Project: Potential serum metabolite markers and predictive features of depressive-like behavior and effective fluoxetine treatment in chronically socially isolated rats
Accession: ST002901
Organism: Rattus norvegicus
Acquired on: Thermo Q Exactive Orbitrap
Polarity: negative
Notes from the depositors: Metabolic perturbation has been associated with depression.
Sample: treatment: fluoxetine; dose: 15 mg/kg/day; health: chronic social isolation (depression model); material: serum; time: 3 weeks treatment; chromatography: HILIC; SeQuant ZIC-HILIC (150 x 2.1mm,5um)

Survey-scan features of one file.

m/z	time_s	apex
136.0527	1023	1.1e4
289.0490	1023	1.0e4
208.9351	1023	9.7e3
121.0056	1023	9.5e3
146.0372	1023	7.7e3
125.0369	1023	7.7e3
269.0877	1026	1.3e5
86.0002	1026	1.3e5
89.0473	1026	9.0e4
121.9453	1026	2.8e4
290.1719	1026	2.6e4
262.9894	1026	2.5e4
232.9318	1026	1.7e4
228.1358	1026	1.4e4
230.1512	1026	1.3e4
224.0781	1026	1.3e4
118.0061	1026	6.7e3
239.1152	1029	2.5e5
211.9140	1029	3.2e4
229.9526	1029	3.1e4
243.9680	1029	3.0e4
324.0926	1029	2.0e4
220.0078	1029	1.4e4
159.9802	1029	1.1e4
185.9633	1029	6.7e3
149.9955	1033	3.5e5
202.1204	1033	8.0e4
115.0162	1033	2.4e4
94.9257	1033	2.0e4
171.9873	1033	1.9e4
166.0155	1033	1.4e4
214.0339	1033	1.2e4
189.0581	1033	9.9e3
170.9452	1033	9.3e3
127.0525	1033	8.9e3
204.0486	1033	8.8e3
135.0465	1033	8.3e3
308.9961	1033	8.1e3
173.9634	1033	8.0e3
568.3617	1033	7.2e3
